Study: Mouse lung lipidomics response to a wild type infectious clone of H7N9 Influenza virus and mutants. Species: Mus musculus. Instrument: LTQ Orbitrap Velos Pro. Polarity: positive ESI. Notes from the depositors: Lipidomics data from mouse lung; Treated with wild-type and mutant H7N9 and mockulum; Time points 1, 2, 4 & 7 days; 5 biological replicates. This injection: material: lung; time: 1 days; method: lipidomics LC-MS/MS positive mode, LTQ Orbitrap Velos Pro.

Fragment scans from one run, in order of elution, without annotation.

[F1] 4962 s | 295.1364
# m/z;RelativeIntensity
278.2631;4
277.2162;86
276.0886;2
267.2860;4
263.2912;3
259.1920;12
253.1857;4
249.2093;6
241.2561;3
239.2002;3
238.2188;3
237.0804;100
235.0688;13
223.1732;3
221.2243;6
217.1801;2
207.1289;4
199.2383;3
183.1782;3
181.1455;3
179.1844;5
177.2173;3
171.1724;2
167.1269;2
159.2025;3
157.0175;2
151.1977;3
149.1094;5
137.0754;5
123.0842;8

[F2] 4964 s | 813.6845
# m/z;RelativeIntensity
796.6157;4
795.8082;29
795.1093;9
771.4697;2
756.6115;3
755.5963;3
754.6315;6
753.6931;6
739.6852;2
728.5867;2
725.6610;2
673.7130;3
628.5482;14
183.9848;100

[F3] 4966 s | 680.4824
# m/z;RelativeIntensity
663.5107;20
662.5138;100
645.6138;8
644.6343;6
635.4382;3
626.9931;20
625.4159;3
624.5327;32
623.4743;6
622.4883;6
621.4698;6
620.5898;13
619.6461;6
617.5942;3
608.4424;4
607.3158;4
606.3454;2
604.4503;5
603.4719;4
593.3389;2
592.3643;4
591.5960;2
581.1730;3
579.5865;4
577.2876;4
575.5709;3
568.3929;3
563.4132;3
562.4469;3
548.3756;3
519.4317;4
486.8683;6
424.2811;3
406.2564;3
383.3458;4
378.3348;4

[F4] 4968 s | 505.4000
# m/z;RelativeIntensity
497.0839;21
488.4609;18
487.4377;100
477.4721;5
470.3902;5
469.3397;7
463.3748;7
462.5630;4
461.3959;5
460.3738;9
459.4597;4
449.4490;4
447.1709;23
446.1620;11
445.3232;42
443.3234;4
431.3440;7
421.4194;5
418.2422;6
417.4061;7
415.2591;5
411.3159;4
407.2068;4
373.3767;4
335.3399;4
321.3123;6
320.2646;4
319.3520;5
301.3212;4
297.0927;4
284.3346;4
283.0531;3
282.0586;5
251.1286;6
237.2296;4
209.1711;4

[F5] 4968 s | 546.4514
# m/z;RelativeIntensity
529.3801;22
528.3870;14
511.3839;2
488.5488;5
487.3968;2
486.2651;4
458.4103;2
447.3055;100

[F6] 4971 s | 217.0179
# m/z;RelativeIntensity
213.0728;3
200.1568;23
199.1344;90
188.1608;4
185.1903;3
176.0294;53
175.0961;36
173.1054;68
171.1881;15
163.1502;6
161.0402;7
159.1735;14
158.0433;26
157.0844;100
155.0738;61
147.0814;12
129.1017;7
125.0367;7
115.1321;9
110.1435;4
103.0823;3
97.1001;3

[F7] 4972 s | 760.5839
# m/z;RelativeIntensity
743.6694;8
742.7146;24
724.5015;4
717.4315;3
716.5325;3
715.6429;2
703.0895;2
702.2773;4
700.6580;10
675.0326;3
619.6970;10
606.7067;3
506.1258;4
505.0640;20
504.1205;7
503.0622;9
496.3808;2
432.1422;2
431.0190;10
429.1423;4
355.1376;3
341.0711;2
283.0885;5
282.1141;9
281.0984;14
185.0051;3
183.9732;100

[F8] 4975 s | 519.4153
# m/z;RelativeIntensity
503.2119;12
502.3598;20
501.4012;100
500.4381;6
491.3795;7
487.3402;6
483.5025;7
473.4761;8
463.2350;5
462.3150;6
461.2719;21
460.3087;8
459.3098;27
457.4807;5
446.2491;6
445.3070;11
431.3049;9
407.2719;5
403.1333;7
389.3905;5
387.2393;6
371.2532;6
333.2279;5
327.2256;10
325.0977;6
313.2025;7
311.0898;4
307.1128;4
305.2189;5
283.2888;5
271.0660;4
255.1509;9
253.1326;4
197.0429;4
181.2326;5
165.1399;5

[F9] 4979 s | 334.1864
# m/z;RelativeIntensity
317.2644;81
316.2765;100
306.2514;6
299.2799;18
298.3375;6
292.1950;19
289.2648;6
288.1631;11
276.1502;8
274.1118;39
271.1719;7
267.1428;6
257.0721;11
248.2576;5
246.2236;6
243.1862;6
189.1743;5
187.0986;10
185.0198;5
183.0841;5
175.1099;4
171.1468;38
169.1348;18
166.9086;18
149.0778;21
139.0861;5
131.0458;5
125.0320;7
123.0436;13
115.1241;24
113.1251;27
111.1040;20
109.1013;18
101.0576;42
97.0480;33
81.1115;5

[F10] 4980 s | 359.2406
# m/z;RelativeIntensity
342.1164;58
341.2987;100
331.2133;16
329.2636;7
327.0943;4
324.3459;8
323.3732;10
317.1970;17
314.2678;16
313.2889;6
303.2372;12
302.3047;5
300.0936;5
299.1808;45
297.1685;8
289.1469;5
285.1146;10
271.2173;17
269.1116;5
267.2392;6
259.2603;8
255.1084;12
250.1236;5
247.1220;9
230.0887;5
225.1746;6
219.2282;5
215.1838;7
211.1179;16
197.1456;13
193.2232;6
169.1195;9
149.0779;5
137.0569;13
123.0418;18
113.1148;6

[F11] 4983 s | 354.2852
# m/z;RelativeIntensity
337.2210;31
336.3472;7
175.0304;69
103.0443;100

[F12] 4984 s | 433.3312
# m/z;RelativeIntensity
416.3233;5
415.3761;21
414.4219;2
397.2234;2
375.2825;2
373.2509;4
323.8547;3
322.8872;44
321.8872;3
320.9137;53
318.9413;7
307.1373;23
293.1872;33
289.0389;94
275.0815;100
239.1084;3
210.9704;7
208.9185;4
166.9727;2
148.9322;20
141.0483;67
127.0683;59
99.0838;18
85.0815;34

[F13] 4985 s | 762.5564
# m/z;RelativeIntensity
663.4556;3
607.3915;11
551.3286;16
495.2656;8
185.0770;4
184.0733;97
124.9999;2
100.1123;100

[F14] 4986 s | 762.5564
# m/z;RelativeIntensity
745.7539;5
744.7239;6
744.0830;3
702.4879;2
664.2947;3
663.4469;100
607.3749;9
577.5656;2
183.9943;20

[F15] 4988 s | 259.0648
# m/z;RelativeIntensity
242.0589;28
241.1847;89
240.2566;12
231.1952;23
230.2058;12
227.2285;18
223.1578;7
217.1522;100
213.1078;9
200.1001;5
199.1738;35
198.2501;4
196.1122;4
186.0029;4
185.1360;11
184.0920;5
182.0892;5
177.1203;5
175.1294;9
171.1696;6
165.1224;3
161.0856;11
158.9439;6
157.0660;15
152.1631;7
149.1771;6
147.0750;4
145.0711;4
135.1780;16
134.1347;4
133.0576;4
125.0023;4
123.0479;4
113.1488;4
109.0598;4
102.0058;5

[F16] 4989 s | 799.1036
# m/z;RelativeIntensity
739.5518;7
669.3709;4
666.8197;5
648.6381;5
593.5750;7
429.0646;34
428.0648;7
427.0717;5
393.7451;5
392.0053;5
352.3181;5
349.6693;4
341.3907;4
314.9230;9
239.9781;4
219.8554;5
185.0764;6
184.0734;100
181.9884;5
164.9572;5
164.0083;7
146.9821;14
132.9714;4
120.9664;6
100.1124;11

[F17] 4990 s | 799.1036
# m/z;RelativeIntensity
782.6038;13
781.6849;100
780.6823;66
780.0187;9
765.6095;7
763.7054;19
762.7985;7
756.5216;13
755.5314;15
742.9055;8
740.7202;60
739.5829;72
737.7002;20
725.6233;8
724.7927;7
721.4218;7
711.4813;16
669.4172;8
657.4976;26
616.9554;8
609.4115;8
605.1798;21
595.4224;6
593.9857;6
553.3916;7
552.6666;7
547.3769;8
529.3447;11
525.4460;8
523.4113;9
475.4333;7
451.0007;7
429.1697;19
411.2284;11
253.1377;8
184.0057;30

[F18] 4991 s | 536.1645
# m/z;RelativeIntensity
503.1066;2
476.8698;4
417.8569;4
415.0366;51
359.0288;16
355.0703;3
344.9762;25
341.0179;14
326.9655;7
299.0618;100
281.0512;85
239.0948;6
225.0429;4
223.0636;10
221.0841;13
167.0553;10
149.0448;60
147.0655;5
100.1122;7

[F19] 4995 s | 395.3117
# m/z;RelativeIntensity
379.1060;4
378.2320;19
377.2428;100
359.2972;16
349.3632;5
337.2002;7
336.1446;4
335.1783;26
333.3010;6
321.2589;5
307.1751;6
295.1747;3
293.2194;3
283.1926;5
279.3154;5
267.2053;5
265.1498;3
263.2235;3
253.1326;3
251.3133;4
237.1133;3
235.1956;5
233.1612;8
221.0630;4
219.0988;4
193.1215;10
191.1901;5
179.1675;7
165.1211;8
151.1528;11
137.0045;8
125.1172;6
123.0437;6
111.0838;4
109.0494;9
95.1145;4

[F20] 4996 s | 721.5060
# m/z;RelativeIntensity
704.1042;4
556.0959;4
526.9753;4
496.1772;4
374.0544;4
311.9882;4
265.1415;4
254.3155;4
219.0826;4
185.0764;17
184.0733;100
165.1589;4
143.9059;4
123.0416;4
100.1123;8
93.0656;4

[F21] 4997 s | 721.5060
# m/z;RelativeIntensity
704.4756;21
703.5157;94
689.6122;13
687.2084;8
685.7905;11
665.5288;8
663.5677;20
661.5157;100
647.5872;16
633.5137;20
623.6180;15
609.4349;9
606.7983;9
605.6069;13
604.3300;9
597.7786;12
591.4622;16
577.2548;9
557.3127;9
545.6472;11
543.5846;9
533.4352;11
517.3901;10
505.2984;8
493.4605;11
489.4147;17
485.3805;14
461.3731;8
459.3951;10
451.3609;13
437.3805;15
431.4041;10
423.3691;10
419.2903;8
367.3715;9
184.0272;46

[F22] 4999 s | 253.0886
# m/z;RelativeIntensity
235.1657;3
217.1581;3
211.1528;3
211.0309;18
195.1008;3
195.0359;7
193.1586;3
193.1246;2
179.0681;4
177.1277;3
168.9841;100
150.9737;5
149.1322;3
132.9630;20
126.9373;14
123.1168;2
123.0809;3
116.9682;9
109.1011;4
108.9267;69
100.1123;8
95.0856;4

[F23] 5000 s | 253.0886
# m/z;RelativeIntensity
236.1801;2
235.1373;59
225.1890;4
217.1697;9
210.9768;100
210.1976;3
207.0826;7
197.0550;3
195.0219;18
192.9931;17
179.1506;3
177.0635;3
175.0687;2
168.8767;9
165.1548;2
137.0748;3
123.0802;2
111.0802;3

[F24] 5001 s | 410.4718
# m/z;RelativeIntensity
393.3506;49
392.3585;92
375.3219;6
374.4001;9
369.2449;5
365.3145;6
364.4105;7
352.2234;8
351.2132;9
350.3335;27
337.2584;6
332.2877;5
323.2995;5
311.2768;9
280.2412;7
218.1511;6
217.0239;100
100.0955;8

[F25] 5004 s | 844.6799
# m/z;RelativeIntensity
827.7872;8
826.7570;34
809.9874;3
787.7916;3
786.7242;4
785.6074;3
784.6954;6
783.7029;3
782.8221;2
759.3922;3
703.7286;4
659.7950;8
603.6736;3
581.3815;2
573.5404;2
547.5366;2
392.9820;10
184.9284;5
183.9658;100

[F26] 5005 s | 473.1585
# m/z;RelativeIntensity
417.2189;15
361.1576;12
341.1566;3
325.1635;4
313.1655;3
296.9412;3
281.1364;4
272.9338;2
269.1372;2
267.1193;6
255.1208;5
237.0830;37
211.0942;3
209.0791;5
197.0799;3
195.0992;3
195.0360;100
181.0829;4
167.1546;2
137.0577;3
123.0811;2
123.0420;4
116.9681;17
104.0791;2
103.0755;13
101.1161;3
100.1124;5
95.0861;3

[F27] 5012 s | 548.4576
# m/z;RelativeIntensity
532.3589;5
531.3597;65
530.4359;100
529.5723;8
514.3602;7
513.3128;5
512.4714;20
506.3015;5
502.4670;6
492.3920;5
491.4139;14
490.5341;16
489.4206;7
488.3585;26
487.6557;6
475.4808;12
472.2644;5
463.2310;6
461.3174;5
449.3543;34
448.3893;17
447.3396;5
444.2671;4
436.4296;5
431.2852;5
429.8354;5
419.3480;7
418.2780;15
417.0298;5
409.1849;4
403.2062;4
391.3129;5
306.0569;8
305.0269;12
137.0991;4
123.1486;5

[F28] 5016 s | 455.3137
# m/z;RelativeIntensity
447.1705;6
438.3163;40
437.2849;100
419.3346;16
411.2378;6
410.2719;6
409.3568;7
399.1270;5
397.2489;23
396.1749;9
395.2698;53
381.2569;18
367.2536;12
359.1553;6
356.2663;7
355.1929;8
337.3051;6
329.0955;13
325.1590;22
323.2137;13
315.1486;23
307.2113;7
295.1533;13
291.2383;6
283.1365;10
281.1721;12
269.1943;7
267.0657;19
265.1097;6
255.1467;6
235.1303;6
225.1162;7
211.0671;7
209.0570;10
179.0527;6
137.0220;6

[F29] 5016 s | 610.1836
# m/z;RelativeIntensity
489.0567;2
418.9958;7
415.0368;9
400.9849;12
355.0702;100
344.9759;5
299.0620;17
285.0100;30
283.2637;9
281.0513;15
266.9989;6
239.0952;12
225.0439;2
221.0844;28
167.0554;3
149.0450;17
100.1122;3

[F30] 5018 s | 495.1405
# m/z;RelativeIntensity
439.2032;43
383.1407;54
327.0783;32
259.0650;100
217.0177;4
156.9608;3
109.1015;2
100.1123;3
95.0858;2

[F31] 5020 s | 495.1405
# m/z;RelativeIntensity
478.4702;2
477.3603;12
476.4374;4
439.1937;32
437.3669;2
435.4009;6
259.0283;100

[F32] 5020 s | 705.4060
# m/z;RelativeIntensity
579.3568;17
522.6805;4
469.3272;27
453.2177;12
427.7204;4
419.1149;5
299.6867;5
282.8553;4
269.1321;6
259.0648;100
239.9161;4
239.1263;6
195.0987;8
185.0751;6
184.0731;58
147.8554;3
123.0414;6

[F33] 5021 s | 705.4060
# m/z;RelativeIntensity
688.6807;4
687.6827;18
686.7289;6
647.5178;5
645.5137;14
631.4498;3
617.4326;5
579.4568;14
575.3151;3
573.4386;3
564.6415;3
559.5062;3
543.4308;3
517.4154;4
505.5720;2
501.3080;2
499.3277;2
477.2794;3
469.3724;100
463.2969;2
461.3935;3
385.2672;2
259.0112;65
184.0774;4

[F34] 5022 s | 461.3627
# m/z;RelativeIntensity
403.8925;2
389.2463;4
387.1703;6
331.1054;3
329.1553;3
284.8788;2
279.0556;2
269.1364;5
255.1199;11
195.0979;2
181.0829;2
168.7921;2
167.0332;3
149.0234;100
138.0652;2
123.0416;4
100.1125;8
93.9458;2

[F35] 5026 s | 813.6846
# m/z;RelativeIntensity
796.6526;6
795.7399;34
794.8542;3
755.7341;5
754.6953;7
753.7256;6
725.7219;3
631.0054;2
628.7040;14
569.2322;3
184.8455;4
183.9854;100

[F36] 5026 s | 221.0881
# m/z;RelativeIntensity
221.0880;100
179.0413;15
161.0307;45
160.9269;3
136.9943;1
132.9994;4
118.9838;69
116.9682;5
104.9682;7
102.9526;3
90.9525;2

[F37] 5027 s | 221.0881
# m/z;RelativeIntensity
204.1032;4
203.1490;100
193.1534;16
179.1301;28
177.1101;7
176.1941;3
175.1715;14
165.1281;12
164.0822;4
163.1826;15
161.0070;45
151.0590;4
149.1303;2
147.1727;4
145.0754;3
137.0484;8
133.1102;3
125.0855;5
123.1280;11
119.1268;2
113.1542;2

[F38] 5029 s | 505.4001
# m/z;RelativeIntensity
497.0787;8
488.3816;26
487.4034;100
486.4243;7
471.4184;8
469.4898;13
463.4115;7
461.2804;8
460.3112;10
459.4493;11
453.4767;5
449.1382;5
448.3296;5
447.2198;31
445.4150;18
443.4165;6
433.4120;4
431.4302;5
429.4381;12
417.2376;7
405.1605;5
379.0233;4
357.4418;4
343.1720;5
333.3039;6
319.1486;6
297.1601;4
293.2100;4
283.1577;11
281.0930;7
277.1353;6
269.2852;4
251.1088;4
211.2232;4
151.1074;6
123.1425;7

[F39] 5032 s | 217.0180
# m/z;RelativeIntensity
200.0391;9
199.0841;100
198.1984;7
189.1555;11
185.2270;5
183.1196;4
176.0346;40
175.0435;29
173.1311;55
171.1212;4
159.1345;8
158.0221;13
157.0949;91
155.1628;44
147.0841;14
145.0954;5
143.1149;6
139.0512;3
133.1788;3
129.0703;8
125.0960;2
121.1304;4
119.1087;3
111.1519;9
105.0402;4

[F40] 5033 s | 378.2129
# m/z;RelativeIntensity
361.2298;48
360.3392;100
359.4191;19
343.2664;11
342.2947;8
336.3549;5
335.3529;4
333.2161;9
321.2140;7
320.0795;15
319.1001;15
318.2785;27
317.3734;5
315.3306;7
308.2979;4
291.1957;11
289.2332;16
280.3347;5
278.9652;5
275.1652;4
266.1652;7
264.1859;5
249.1205;5
248.1308;16
247.0281;4
213.1220;4
192.9410;4
157.0630;3
136.9994;6
122.9655;12
115.1044;8
113.0998;10
111.1468;6
100.1361;19
99.1075;12
97.1090;19
